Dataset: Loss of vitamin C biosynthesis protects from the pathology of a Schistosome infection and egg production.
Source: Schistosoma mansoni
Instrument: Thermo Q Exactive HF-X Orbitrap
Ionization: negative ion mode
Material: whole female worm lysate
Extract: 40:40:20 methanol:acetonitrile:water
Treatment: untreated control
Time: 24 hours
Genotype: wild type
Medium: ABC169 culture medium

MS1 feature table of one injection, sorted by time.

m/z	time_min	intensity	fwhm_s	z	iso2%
316.954	9.26	4.9e5	9	-	-
119.037	9.26	1.8e5	14	-	-
146.025	9.26	1.8e5	39	-	-
315.958	9.26	1.2e5	11	-	-
394.932	9.26	1.0e5	10	-	-
210.028	9.28	3.4e5	9	-	-
234.914	9.28	2.5e5	11	-	-
179.035	9.28	1.3e5	11	-	-
241.012	9.28	1.2e5	19	-	-
160.025	9.28	1.1e5	17	-	-
117.019	9.30	1.4e6	28	-	-
252.924	9.30	2.5e5	11	-	-
102.064	9.30	1.4e5	19	-	-
298.932	9.30	1.4e5	28	-	-
166.015	9.30	1.3e5	16	-	-
260.125	9.30	1.3e5	7	-	-
395.131	9.30	1.2e5	35	-	-
154.928	9.30	1.0e5	42	-	-
425.081	9.32	1.1e6	24	-	-
260.976	9.32	1.2e5	25	-	-
168.989	9.33	1.8e6	69	-	-
89.044	9.33	1.4e5	33	-	-
422.142	9.33	1.1e5	15	-	-
101.061	9.35	2.1e6	7	-	-
289.033	9.35	1.7e6	9	-	-
165.015	9.35	4.3e5	15	-	-
319.044	9.35	3.4e5	16	-	-
827.267	9.35	2.8e5	16	1	-
210.008	9.39	2.1e5	11	-	-
426.084	9.39	1.4e5	14	-	-
344.976	9.39	1.3e5	6	-	-
165.026	9.39	1.1e5	21	-	-
103.004	9.41	6.9e5	10	-	-
165.015	9.41	3.9e5	11	-	-
183.974	9.41	1.6e5	13	-	-
343.090	9.41	1.3e5	13	-	-
94.981	9.43	2.3e6	8	-	-
89.026	9.43	3.8e5	10	-	-
165.023	9.43	3.2e5	21	-	-
368.059	9.43	1.9e5	15	-	-
100.986	9.43	1.3e5	60	-	-
164.979	9.45	5.5e5	33	-	-
360.141	9.45	1.7e5	11	-	-
474.184	9.45	1.3e5	6	-	-
140.035	9.45	1.1e5	68	-	-
302.065	9.49	2.8e5	10	-	-
314.965	9.51	2.4e6	15	-	-
313.969	9.51	6.0e5	18	-	-
374.157	9.51	2.6e5	13	-	-
252.973	9.51	1.6e5	5	-	-
161.006	9.51	1.3e5	9	-	-
159.011	9.51	1.1e5	11	-	-
199.969	9.53	2.6e6	9	-	-
235.992	9.53	1.1e6	17	-	-
275.022	9.53	9.6e5	7	1	-
315.965	9.53	2.9e5	14	1	-
392.943	9.53	2.8e5	22	1	-
308.992	9.53	2.8e5	6	-	-
72.993	9.53	2.5e5	28	-	-
274.025	9.53	2.1e5	7	-	-
316.962	9.53	1.8e5	15	-	-
198.954	9.53	1.5e5	33	-	-
386.969	9.53	1.1e5	6	-	-
71.014	9.55	5.5e5	9	-	-
116.007	9.55	2.8e5	9	-	-
114.980	9.55	1.4e5	11	-	-
185.082	9.55	1.4e5	41	-	-
154.996	9.55	1.1e5	11	-	-
157.006	9.55	1.1e5	71	-	-
239.060	9.55	1.0e5	30	-	-
133.011	9.56	5.8e5	13	-	-
237.988	9.56	2.4e5	13	-	-
255.225	9.56	1.7e5	13	-	-
133.022	9.56	1.5e5	5	-	-
133.005	9.56	1.4e5	7	-	-
311.001	9.58	3.9e5	10	-	-
283.255	9.58	1.1e5	23	-	-
114.056	9.60	2.5e6	13	-	-
78.959	9.60	2.4e6	13	-	-
255.229	9.60	3.3e5	8	-	-
165.015	9.60	3.1e5	13	-	-
384.033	9.60	2.3e5	14	-	-
582.251	9.60	1.8e5	15	-	-
208.935	9.62	2.8e5	16	-	-
587.029	9.62	2.7e5	11	-	-
88.042	9.62	2.3e5	5	-	-
199.001	9.62	2.2e5	10	-	-
255.157	9.62	1.8e5	23	-	-
142.996	9.62	1.7e5	26	-	-
535.037	9.64	7.8e5	11	1	-
194.997	9.64	1.8e5	11	-	-
210.008	9.64	1.6e5	15	-	-
341.026	9.64	1.6e5	13	-	-
101.061	9.66	2.1e6	10	-	-
536.112	9.66	8.0e5	10	1	-
337.000	9.66	2.8e5	11	-	-
255.225	9.66	1.7e5	48	-	-
80.965	9.66	1.2e5	11	-	-
173.957	9.66	1.2e5	28	-	-
200.969	9.66	1.1e5	8	-	-
